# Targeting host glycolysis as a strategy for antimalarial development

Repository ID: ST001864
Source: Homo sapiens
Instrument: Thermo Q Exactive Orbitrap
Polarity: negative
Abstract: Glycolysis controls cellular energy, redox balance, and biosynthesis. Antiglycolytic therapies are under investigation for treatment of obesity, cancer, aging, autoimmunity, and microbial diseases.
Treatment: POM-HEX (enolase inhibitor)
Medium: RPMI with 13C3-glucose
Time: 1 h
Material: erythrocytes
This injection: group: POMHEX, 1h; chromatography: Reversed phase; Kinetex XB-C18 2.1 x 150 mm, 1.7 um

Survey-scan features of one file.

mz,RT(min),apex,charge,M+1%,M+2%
227.994,1.29,3.0e4,-,-,-
60.016,1.30,3.6e6,-,-,-
158.938,1.30,1.6e5,-,-,-
156.930,1.30,8.0e4,-,-,-
155.933,1.30,4.4e4,-,-,-
156.924,1.30,3.9e4,-,-,-
180.975,1.30,3.3e4,-,-,-
276.955,1.30,3.2e4,-,-,-
163.965,1.30,2.8e4,-,-,-
187.009,1.31,8.3e5,-,-,-
176.980,1.31,6.3e5,-,-,-
134.893,1.31,4.6e5,-,-,-
152.935,1.31,4.3e5,1,11,-
178.977,1.31,2.9e5,-,-,-
136.890,1.31,1.5e5,-,-,-
165.836,1.31,1.2e5,-,-,-
189.007,1.31,1.1e5,-,-,-
110.924,1.31,8.2e4,-,-,-
112.922,1.31,6.4e4,-,-,-
211.928,1.31,6.2e4,-,-,-
269.013,1.31,6.1e4,-,-,-
162.841,1.31,5.8e4,-,-,-
161.011,1.31,5.8e4,-,-,-
210.931,1.31,4.9e4,-,-,-
131.889,1.31,4.2e4,-,-,-
125.016,1.31,2.6e4,-,-,-
147.029,1.31,2.4e4,-,-,-
135.893,1.32,4.8e4,-,-,-
154.914,1.32,3.8e4,-,-,-
197.807,1.32,3.5e4,-,-,-
102.054,1.32,3.2e4,-,-,-
195.810,1.32,3.1e4,-,-,-
238.089,1.32,2.5e4,-,-,-
202.029,1.33,5.4e4,-,-,-
417.155,1.33,3.2e4,-,-,-
356.961,1.33,2.5e4,-,-,-
409.001,1.33,2.1e4,-,-,-
113.023,1.34,2.0e5,-,-,-
192.958,1.34,5.0e4,-,-,-
243.038,1.34,3.7e4,-,-,-
134.924,1.34,3.6e4,-,-,-
372.935,1.34,2.8e4,-,-,-
148.050,1.34,2.8e4,-,-,-
260.981,1.34,2.4e4,-,-,-
417.071,1.34,2.3e4,-,-,-
433.045,1.34,2.2e4,-,-,-
135.919,1.34,2.2e4,-,-,-
470.912,1.35,2.1e4,-,-,-
259.049,1.38,8.6e4,-,-,-
90.934,1.38,4.1e4,-,-,-
275.047,1.38,3.2e4,-,-,-
454.939,1.38,1.6e4,-,-,-
113.023,1.39,1.8e5,-,-,-
262.059,1.39,9.0e4,-,-,-
152.917,1.39,8.2e4,-,-,-
136.943,1.39,6.0e4,-,-,-
132.011,1.39,2.2e4,-,-,-
103.030,1.39,1.9e4,-,-,-
60.016,1.40,2.4e6,-,-,-
305.023,1.40,2.5e4,-,-,-
79.984,1.40,2.4e4,-,-,-
436.906,1.40,2.0e4,-,-,-
141.015,1.41,5.4e6,-,-,-
63.961,1.41,1.0e6,-,-,-
299.002,1.41,2.5e5,1,15,23
283.028,1.41,1.9e5,1,14,16
176.962,1.41,1.6e5,-,-,-
160.988,1.41,1.1e5,-,-,-
434.948,1.41,1.0e5,-,-,-
434.266,1.41,9.8e4,-,-,-
396.979,1.41,9.7e4,-,-,-
158.969,1.41,9.0e4,-,-,-
381.005,1.41,7.8e4,-,-,-
294.960,1.41,6.7e4,-,-,-
162.946,1.41,6.6e4,-,-,-
196.982,1.41,6.0e4,-,-,-
314.905,1.41,5.9e4,-,-,-
65.957,1.41,5.6e4,-,-,-
418.974,1.41,5.6e4,-,-,-
310.934,1.41,5.3e4,-,-,-
392.937,1.41,5.1e4,-,-,-
146.972,1.41,4.7e4,-,-,-
478.982,1.41,4.0e4,-,-,-
494.956,1.41,3.8e4,-,-,-
278.929,1.41,3.5e4,-,-,-
166.050,1.41,3.5e4,-,-,-
337.054,1.41,3.2e4,-,-,-
180.960,1.41,2.9e4,-,-,-
181.008,1.41,2.8e4,-,-,-
256.966,1.41,2.8e4,-,-,-
229.059,1.41,2.8e4,-,-,-
404.958,1.41,2.5e4,-,-,-
338.968,1.41,2.5e4,-,-,-
159.991,1.41,2.4e4,-,-,-
142.995,1.41,2.3e4,-,-,-
398.976,1.41,2.2e4,-,-,-
286.890,1.41,2.1e4,-,-,-
156.998,1.41,1.8e4,-,-,-
216.928,1.41,1.8e4,-,-,-
78.984,1.42,2.8e6,1,1,4
60.016,1.42,2.7e6,-,-,-
228.064,1.42,3.1e5,-,-,-
212.090,1.42,2.2e5,-,-,-
148.042,1.42,1.9e5,-,-,-
374.244,1.42,1.9e5,1,23,-
114.979,1.42,1.7e5,-,-,-
194.946,1.42,1.5e5,-,-,-
214.048,1.42,1.1e5,-,-,-
178.972,1.42,1.1e5,-,-,-
198.074,1.42,7.5e4,-,-,-
278.043,1.42,6.9e4,-,-,-
135.030,1.42,5.6e4,-,-,-
420.250,1.42,5.5e4,-,-,-
218.022,1.42,4.7e4,-,-,-
196.934,1.42,4.5e4,-,-,-
262.069,1.42,4.1e4,-,-,-
330.879,1.42,4.0e4,-,-,-
128.994,1.42,3.6e4,-,-,-
180.930,1.42,3.6e4,-,-,-
382.964,1.42,3.2e4,-,-,-
100.963,1.42,2.9e4,-,-,-
84.989,1.42,2.7e4,-,-,-
212.957,1.42,2.6e4,-,-,-
314.980,1.42,2.6e4,-,-,-
333.950,1.42,2.3e4,-,-,-
164.956,1.42,2.2e4,-,-,-
285.083,1.42,1.9e4,-,-,-
144.953,1.42,1.9e4,-,-,-
118.978,1.42,1.7e4,-,-,-
318.974,1.42,1.7e4,-,-,-
130.086,1.44,4.5e6,1,7,-
180.065,1.44,6.6e5,1,9,-
161.099,1.44,1.6e5,-,-,-
188.009,1.44,8.5e4,-,-,-
204.019,1.44,5.8e4,-,-,-
276.937,1.44,4.6e4,-,-,-
232.902,1.44,3.3e4,-,-,-
266.020,1.44,3.2e4,-,-,-
178.050,1.44,3.1e4,-,-,-
353.049,1.44,3.1e4,-,-,-
256.991,1.44,2.7e4,-,-,-
214.918,1.44,2.4e4,-,-,-
100.932,1.44,2.4e4,-,-,-
174.001,1.44,2.1e4,-,-,-
171.005,1.44,2.1e4,-,-,-
261.038,1.44,2.0e4,-,-,-
131.943,1.44,1.9e4,-,-,-
329.021,1.44,1.9e4,-,-,-
252.892,1.44,1.8e4,-,-,-
178.941,1.44,1.5e4,-,-,-
240.076,1.44,1.5e4,-,-,-
201.025,1.45,3.9e6,1,10,14
78.957,1.45,4.3e5,-,-,-
158.938,1.45,1.3e5,-,-,-
343.037,1.45,5.4e4,-,-,-
259.022,1.45,4.4e4,-,-,-
159.938,1.45,3.3e4,-,-,-
258.083,1.45,3.2e4,-,-,-
373.209,1.45,3.2e4,-,-,-
157.034,1.45,2.8e4,-,-,-
345.034,1.45,2.1e4,-,-,-
359.014,1.45,2.0e4,-,-,-
241.017,1.45,2.0e4,-,-,-
611.144,1.45,1.8e4,-,-,-
274.096,1.45,1.8e4,-,-,-
288.076,1.45,1.7e4,-,-,-
98.972,1.45,1.5e4,-,-,-
150.947,1.45,1.5e4,-,-,-
164.943,1.45,1.3e4,-,-,-
60.016,1.46,2.0e6,-,-,-
159.014,1.46,3.8e5,1,11,-
178.959,1.46,9.4e4,1,13,-
85.039,1.46,8.2e4,-,-,-
238.981,1.46,6.6e4,-,-,-
236.992,1.46,6.5e4,-,-,-
347.040,1.46,6.5e4,-,-,-
144.998,1.46,5.9e4,-,-,-
117.003,1.46,5.5e4,-,-,-
301.026,1.46,3.2e4,-,-,-
150.888,1.46,3.1e4,-,-,-
133.013,1.46,2.7e4,-,-,-
260.963,1.46,2.4e4,-,-,-
264.952,1.46,2.2e4,-,-,-
240.969,1.46,2.1e4,-,-,-
305.068,1.46,2.0e4,-,-,-
176.935,1.46,1.9e4,-,-,-
222.976,1.46,1.8e4,-,-,-
303.112,1.46,1.7e4,-,-,-
230.088,1.46,1.5e4,-,-,-
96.965,1.46,1.3e4,-,-,-
222.994,1.46,1.2e4,-,-,-
145.049,1.46,1.2e4,-,-,-
134.893,1.47,9.5e5,-,-,-
136.890,1.47,2.8e5,-,-,-
138.055,1.47,1.1e5,-,-,-
220.997,1.47,8.0e4,-,-,-
132.899,1.47,4.8e4,-,-,-
137.890,1.47,3.5e4,-,-,-
206.981,1.47,2.5e4,-,-,-
174.946,1.47,1.6e4,-,-,-
